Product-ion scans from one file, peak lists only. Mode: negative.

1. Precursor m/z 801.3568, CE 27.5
59.0126:2, 61.9871:2, 71.0128:2, 72.9921:1, 73.0283:1, 85.0284:3, 95.0128:1, 96.9592:2, 99.0079:1, 108.0208:62, 109.0289:11, 121.0289:1, 135.0447:2, 152.0109:100, 153.0181:7, 163.0396:5, 171.1022:3, 177.0191:1, 185.1182:2, 191.0338:1, 297.0619:1, 315.0719:1, 341.2339:3, 371.1988:1, 371.2443:14, 372.2472:1, 429.1043:9, 447.1126:1, 801.3567:77

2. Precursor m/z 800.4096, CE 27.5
61.9871:100

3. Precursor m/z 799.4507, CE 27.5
59.0126:4, 61.9871:16, 70.1014:3, 71.0127:2, 78.9579:1, 80.9643:1, 81.0336:1, 83.0491:4, 89.0233:2, 96.9592:1, 101.0236:2, 113.0238:1, 161.0452:1, 163.1122:4, 165.1278:2, 171.1021:3, 181.1224:1, 195.1392:2, 209.1181:100, 210.1220:6, 211.1334:2, 223.1336:2, 227.1289:11, 235.0821:4, 253.0931:9, 275.2016:5, 293.2128:38, 294.2157:2, 296.1190:1, 445.2081:3, 554.0524:1

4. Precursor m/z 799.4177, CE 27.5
61.9871:3, 63.9612:2, 71.0127:11, 73.0284:2, 75.0076:3, 78.9580:5, 78.9848:8, 79.9562:18, 80.9641:100, 85.0284:4, 87.0075:4, 94.9799:23, 96.9591:3, 97.0284:3, 101.0232:4, 106.9800:5, 122.9747:5, 125.0239:5, 134.9752:7, 136.9908:2, 148.9908:9, 152.9857:9, 164.9858:18, 171.1020:3, 206.9964:3, 225.0074:36, 255.2331:3, 277.2167:2, 453.1435:3, 525.1663:3, 537.2756:3, 709.3860:42, 710.3878:9, 781.4052:21, 782.4039:3, 799.4163:60

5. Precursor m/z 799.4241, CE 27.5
71.0127:6, 78.9579:54, 78.9847:4, 79.9563:7, 80.9641:42, 83.0493:3, 94.9798:10, 96.9687:12, 106.9800:2, 116.9276:2, 122.9753:2, 127.1123:4, 134.9750:4, 148.9910:4, 152.9853:2, 152.9953:12, 163.1124:2, 164.9858:8, 171.1022:2, 201.1131:46, 202.1168:2, 206.9970:3, 209.1181:38, 210.1211:2, 223.0015:3, 225.0075:15, 227.1296:3, 241.0119:29, 255.2334:30, 256.2369:3, 259.0234:2, 709.3860:14, 710.3889:2, 781.4086:14, 782.4162:2, 799.4239:100

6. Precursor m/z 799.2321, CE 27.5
59.0126:10, 71.0126:6, 72.9919:2, 73.0283:2, 75.0076:4, 83.0490:1, 85.0284:5, 89.0232:2, 95.0128:2, 96.9593:3, 99.0077:2, 101.0234:3, 108.0207:55, 109.0288:12, 113.0232:3, 123.0077:2, 135.0446:2, 151.0393:2, 152.0109:100, 153.0186:7, 161.0448:2, 163.0396:5, 177.0191:2, 191.0348:2, 221.1183:2, 315.0732:2, 429.1050:7, 447.1151:27, 448.1191:2, 651.2306:31, 652.2297:4, 695.2214:3, 711.2528:3, 713.2341:3, 755.2416:36, 756.2477:8

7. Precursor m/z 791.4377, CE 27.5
59.0124:10, 61.9872:29, 78.9579:97, 152.9951:45, 202.8871:11, 209.1184:100, 210.1222:13, 277.2180:71, 293.2133:16, 343.2502:17, 556.1213:11

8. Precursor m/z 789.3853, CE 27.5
59.0126:14, 61.9872:20, 71.0127:17, 78.9579:21, 83.0490:5, 87.0076:5, 88.9868:7, 89.0233:5, 96.9593:11, 101.0235:6, 109.0650:7, 152.9953:8, 171.1020:15, 181.1248:5, 185.1182:6, 207.1028:14, 209.1182:100, 210.1206:7, 211.1345:5, 225.1132:9, 227.1292:16, 235.0822:7, 245.1911:7, 253.0922:18, 289.1812:37, 291.1974:8, 307.1921:52, 308.1978:5, 309.2080:19, 379.7041:5, 392.4779:4, 461.2032:5, 735.3967:12, 745.5546:4, 753.4088:14, 789.3754:17

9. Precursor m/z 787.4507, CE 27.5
59.0126:6, 71.0127:8, 81.0335:2, 83.0492:5, 84.0206:2, 85.0285:2, 89.0234:3, 96.9591:3, 97.0649:4, 101.0235:5, 113.0235:2, 116.9278:3, 125.0963:2, 161.0452:2, 163.1124:4, 165.1278:3, 169.0868:2, 171.1022:16, 193.1231:5, 201.1131:15, 207.1035:2, 209.1181:100, 210.1215:5, 211.1341:2, 225.1142:3, 225.1496:7, 227.1289:11, 235.0824:6, 243.1599:3, 253.0932:15, 305.1776:3, 325.2029:2, 341.2339:47, 342.2377:4, 445.2106:2, 533.3485:2

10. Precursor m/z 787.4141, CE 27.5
59.0126:6, 71.0127:11, 83.0492:5, 84.0205:3, 85.0285:2, 89.0235:3, 96.9592:8, 97.0648:4, 101.0234:4, 113.0234:3, 116.9277:13, 125.0599:3, 125.0960:2, 139.0760:2, 163.1123:4, 165.1279:3, 169.0865:4, 171.1022:17, 193.1232:3, 197.1175:2, 201.1129:22, 207.1028:2, 209.1181:100, 210.1219:7, 225.1138:4, 225.1488:4, 227.1288:11, 235.0826:5, 243.1599:2, 253.0931:14, 305.1765:5, 307.1920:3, 325.2022:2, 341.2339:31, 342.2375:3, 445.2064:2

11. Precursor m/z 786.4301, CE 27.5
61.9872:100

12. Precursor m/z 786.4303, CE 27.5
61.9872:100

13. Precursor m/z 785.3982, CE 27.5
57.0333:2, 59.0127:8, 61.9872:4, 69.0334:5, 71.0127:10, 71.0491:2, 73.0283:2, 83.0492:2, 85.0285:3, 87.0078:2, 89.0233:4, 96.9591:33, 101.0234:5, 109.0651:2, 113.0234:3, 125.0962:4, 127.0756:2, 151.1123:2, 153.0912:3, 161.0966:3, 171.1024:6, 179.1076:8, 185.1179:6, 197.1181:64, 198.1213:4, 207.1021:3, 209.1181:21, 225.1132:2, 241.1085:4, 253.0936:4, 289.1828:3, 307.1923:9, 325.2024:2, 477.1985:2, 767.3878:6, 785.3984:100

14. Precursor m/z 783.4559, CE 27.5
59.0126:5, 61.9871:2, 71.0127:7, 73.0285:2, 78.9848:3, 79.9562:5, 80.9641:32, 81.0334:1, 83.0492:3, 85.0285:2, 87.0077:2, 89.0233:2, 94.9798:6, 101.0234:4, 106.9800:1, 113.0236:1, 122.9748:1, 125.0237:1, 134.9748:2, 148.9907:2, 152.9851:2, 161.0449:1, 163.1123:2, 164.9859:5, 165.1280:2, 206.9968:1, 209.1181:76, 210.1213:5, 225.0075:10, 227.1288:10, 235.0824:6, 253.0931:9, 277.2177:100, 278.2212:9, 513.3088:1, 739.3948:2

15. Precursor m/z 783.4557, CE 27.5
59.0126:4, 61.9872:2, 71.0126:4, 78.9579:1, 78.9848:1, 79.9562:3, 80.0257:1, 80.9641:14, 81.0336:1, 83.0491:5, 85.0284:1, 89.0234:1, 94.9798:3, 101.0234:3, 113.0234:1, 134.9750:1, 148.9906:2, 152.9859:1, 163.1124:3, 164.9855:3, 165.1278:2, 209.1181:100, 210.1214:6, 225.0071:5, 227.1288:12, 235.0817:1, 253.0934:7, 277.2178:49, 278.2209:5, 445.2057:2, 739.3941:1

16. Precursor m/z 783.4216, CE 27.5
59.0127:4, 61.9872:4, 71.0127:11, 73.0282:2, 78.9848:7, 79.9562:13, 80.9641:81, 83.0491:4, 85.0283:4, 87.0075:3, 94.9798:18, 101.0234:6, 106.9798:4, 122.9749:3, 125.0238:5, 134.9748:6, 136.9905:2, 148.9908:7, 152.9855:6, 163.1117:3, 164.9857:14, 201.1132:2, 206.9972:2, 209.1181:79, 210.1210:4, 225.0075:27, 227.1288:9, 235.0832:3, 253.0930:7, 277.2178:56, 278.2213:5, 483.1557:3, 527.1816:2, 537.2751:2, 739.3946:6, 783.4218:100

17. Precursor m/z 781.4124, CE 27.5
61.9871:1, 71.0127:4, 78.9579:35, 78.9848:2, 79.9562:6, 80.0256:1, 80.9641:33, 81.0336:1, 83.0492:4, 85.0284:1, 87.0076:1, 94.9800:8, 96.9687:7, 122.9750:1, 125.0235:2, 134.9751:2, 148.9908:2, 152.9851:2, 152.9952:7, 163.1121:4, 164.9858:6, 165.1278:1, 206.9962:1, 209.1182:33, 210.1220:2, 223.0026:2, 225.0073:12, 227.1300:3, 241.0123:16, 255.2332:21, 256.2364:2, 259.0224:1, 391.2256:1, 525.1688:2, 763.3970:6, 781.4119:100

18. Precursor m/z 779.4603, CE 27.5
59.0127:21, 69.0334:2, 71.0129:3, 78.9579:27, 89.0235:2, 96.9687:6, 97.0285:2, 101.0234:3, 109.0649:7, 113.0237:1, 152.9952:6, 161.0447:2, 163.1125:4, 167.1075:2, 179.1441:3, 181.1235:3, 195.1387:8, 205.1235:10, 207.1026:15, 223.0015:2, 223.1340:100, 224.1371:6, 225.1132:12, 235.0829:2, 241.0121:13, 253.0935:7, 255.2335:16, 256.2369:2, 277.2178:64, 278.2210:6, 391.2249:1, 441.2127:3, 459.2249:18, 460.2300:2, 553.2834:1, 719.4417:2

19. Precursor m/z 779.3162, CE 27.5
59.0127:12, 71.0127:9, 89.0234:5, 96.9592:18, 106.0652:5, 108.0810:30, 113.0234:5, 122.0603:12, 124.0761:6, 132.0448:62, 133.0529:19, 134.0606:21, 149.0482:6, 150.0556:34, 162.0555:6, 165.0428:38, 175.0395:6, 193.0501:4, 214.1237:5, 215.1187:12, 229.0983:7, 229.1350:4, 240.1062:6, 241.0983:11, 255.1147:9, 257.1299:86, 258.1335:6, 271.1457:19, 283.1094:32, 301.1201:26, 557.2418:23, 558.2433:4, 581.2425:6, 761.3058:54, 762.3093:11, 779.3165:100

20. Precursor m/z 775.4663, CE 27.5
78.9579:2, 79.9563:3, 96.9591:100

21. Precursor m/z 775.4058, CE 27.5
59.0125:5, 61.9872:25, 71.0125:6, 78.9580:13, 96.9591:5, 98.9550:2, 152.9946:4, 171.1020:5, 195.1389:5, 209.1181:73, 210.1217:5, 223.1328:3, 227.1285:20, 251.3018:3, 253.0929:20, 275.2017:8, 293.2129:100, 294.2170:8, 356.9412:2, 445.2121:4, 449.1747:3, 529.3004:6, 775.4066:52

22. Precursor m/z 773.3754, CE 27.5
59.0126:14, 61.9872:14, 71.0127:8, 75.0075:5, 78.9581:4, 83.0127:3, 83.0490:5, 85.0285:3, 89.0236:4, 96.9591:43, 98.9551:6, 101.0234:4, 113.0234:4, 116.9278:8, 148.0515:3, 151.0025:3, 163.1114:4, 171.1016:4, 209.1181:100, 209.1382:5, 210.1217:8, 225.1132:4, 227.1289:26, 228.1323:3, 235.0836:3, 253.0938:5, 255.0303:5, 284.0328:6, 285.0412:5, 327.2183:8, 445.2092:13, 446.0867:3, 637.3218:5, 673.3483:3, 698.2404:3, 773.3739:38

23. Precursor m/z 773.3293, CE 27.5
61.9872:1, 71.0127:1, 78.9580:2, 79.9563:3, 96.9591:100, 171.1021:1, 713.3091:1

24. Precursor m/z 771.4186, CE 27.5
59.0126:4, 71.0126:4, 81.0335:1, 83.0491:6, 85.0284:1, 89.0234:2, 96.9590:2, 101.0234:4, 113.0237:2, 125.0963:2, 135.0809:1, 153.0915:7, 161.0450:2, 163.1123:5, 165.1279:3, 171.1022:15, 185.1179:3, 191.1077:2, 197.1182:3, 207.1030:2, 209.1181:100, 210.1216:7, 227.1289:12, 235.0826:3, 253.0931:8, 289.1814:6, 307.1921:30, 308.1954:3, 325.2026:12, 326.2064:1, 525.2709:2, 543.2825:6, 561.2922:1, 735.3977:3, 753.4073:5, 771.4192:2

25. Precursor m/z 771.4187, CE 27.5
59.0126:6, 71.0126:6, 83.0491:6, 85.0285:3, 89.0234:3, 96.9592:2, 97.0286:2, 97.0649:2, 101.0235:5, 109.0650:10, 113.0234:3, 125.0963:2, 153.0913:4, 163.1123:7, 165.1282:2, 171.1020:12, 181.1233:2, 197.1181:10, 207.1025:13, 209.1181:100, 210.1213:6, 211.1339:8, 225.1131:7, 227.1288:13, 235.0821:5, 237.1494:2, 253.0931:14, 289.1814:6, 307.1921:17, 309.2081:3, 325.2025:30, 326.2059:2, 327.2181:13, 543.2826:4, 753.4070:3, 771.4195:6

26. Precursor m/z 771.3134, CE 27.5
78.9579:3, 79.9563:3, 96.9591:100

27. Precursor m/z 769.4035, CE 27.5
59.0126:20, 71.0127:17, 83.0492:8, 85.0284:11, 89.0233:7, 97.0285:7, 101.0235:10, 109.0650:30, 113.0236:17, 125.0964:11, 135.0808:6, 153.0916:10, 163.1124:19, 171.1022:28, 185.1182:9, 197.1181:14, 207.1025:61, 209.1183:100, 225.1134:33, 227.1291:9, 253.0933:14, 255.0304:10, 256.0377:10, 283.0253:15, 284.0331:46, 285.0406:16, 289.1820:8, 305.1765:23, 307.1922:27, 325.2037:12, 461.2050:9, 593.2397:15, 733.3824:20, 751.3924:27, 752.3954:6, 769.4055:32

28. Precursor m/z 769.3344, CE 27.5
59.0126:2, 61.9871:18, 63.9613:2, 71.0127:9, 71.0775:1, 73.0282:2, 78.9578:1, 78.9848:7, 79.9562:14, 80.9641:79, 85.0284:3, 87.0078:3, 94.9798:18, 96.9591:9, 97.0284:2, 99.0077:1, 101.0235:3, 106.9799:4, 122.9751:3, 125.0236:4, 127.0391:1, 134.9750:5, 136.9907:1, 148.9908:6, 152.9857:7, 164.9859:15, 206.9969:3, 209.1180:6, 225.0074:28, 509.1720:3, 541.1977:2, 769.3334:100

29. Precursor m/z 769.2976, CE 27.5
61.9871:2, 78.9579:2, 79.9562:3, 96.9591:100

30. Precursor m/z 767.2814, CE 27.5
78.9579:2, 79.9562:3, 96.9591:100

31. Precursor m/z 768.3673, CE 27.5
61.9871:100

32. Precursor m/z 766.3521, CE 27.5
61.9872:100

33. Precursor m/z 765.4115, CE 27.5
63.9612:1, 69.0334:1, 71.0127:8, 73.0284:2, 78.9848:6, 79.9562:12, 80.9641:71, 81.0335:1, 82.9598:1, 87.0076:2, 94.9798:16, 96.9591:1, 97.0284:2, 101.0234:3, 106.9800:4, 122.9750:4, 125.0236:3, 134.9750:5, 136.9907:1, 148.9909:7, 152.9856:5, 164.9858:13, 206.9967:4, 209.1173:1, 225.0074:22, 226.0110:1, 255.2339:1, 509.1703:3, 537.2750:1, 765.4110:100

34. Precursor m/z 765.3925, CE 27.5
59.0126:2, 61.9871:4, 71.0126:2, 83.0491:4, 89.0233:1, 101.0237:1, 113.0235:1, 163.1124:3, 165.1279:2, 209.1180:100, 210.1214:7, 227.1287:14, 228.1308:1, 235.0822:2, 253.0931:5, 445.2079:4

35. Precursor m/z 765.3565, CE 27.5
60.9919:17, 87.0078:2, 88.0029:4, 88.9870:100, 89.0233:13, 397.1345:1

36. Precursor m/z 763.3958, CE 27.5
59.0127:1, 63.9613:1, 70.0530:1, 71.0127:8, 73.0284:2, 78.9848:7, 79.9563:12, 80.9641:72, 85.0283:2, 87.0077:3, 94.9798:16, 96.9590:1, 97.0283:2, 101.0234:3, 106.9799:4, 122.9751:3, 125.0237:4, 127.0392:1, 134.9750:5, 136.9906:2, 148.9908:6, 152.9857:6, 164.9858:14, 206.9965:3, 207.1020:1, 225.0074:25, 226.0101:1, 255.2335:2, 507.1532:3, 537.2755:1, 763.3958:100

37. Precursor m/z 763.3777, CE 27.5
59.0126:11, 61.9872:4, 71.0128:6, 75.0075:3, 81.0335:3, 83.0491:7, 89.0233:3, 96.9593:3, 97.0285:5, 101.0234:5, 109.0650:23, 113.0236:3, 135.0809:3, 163.1123:15, 165.1286:3, 181.1232:4, 185.1180:3, 189.0917:2, 207.1026:57, 208.1057:4, 209.1183:100, 210.1216:6, 225.1133:26, 227.1291:15, 235.0827:3, 253.0928:9, 399.2177:5, 417.2298:4, 443.1944:3, 461.2047:7, 635.3084:18, 636.3109:4, 653.3198:17, 654.3249:4, 671.3300:25, 672.3320:5

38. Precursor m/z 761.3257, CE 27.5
60.9919:17, 87.0076:1, 88.0030:2, 88.9870:100, 89.0233:5, 89.9903:1, 209.1183:1

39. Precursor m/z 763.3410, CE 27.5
60.9919:16, 87.0077:1, 88.0030:2, 88.9870:100, 89.0233:5, 89.9904:1, 209.1182:6

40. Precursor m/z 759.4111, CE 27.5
59.0127:4, 61.9871:3, 71.0125:3, 78.9579:29, 83.0498:2, 95.9119:3, 101.0233:3, 113.0232:3, 137.8650:2, 152.9951:16, 171.1030:4, 197.1185:3, 209.1182:62, 223.1318:2, 227.1292:18, 235.0825:8, 253.0935:6, 277.2178:100, 278.2215:10, 293.2132:2, 311.2235:5, 447.2156:6, 476.9287:2, 513.3060:3, 759.4178:33

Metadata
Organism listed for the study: Causonis japonica
Acquired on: Q Exactive
Title: Reference metabolome of Causonis japonica, several tissues, redundant spectra removed
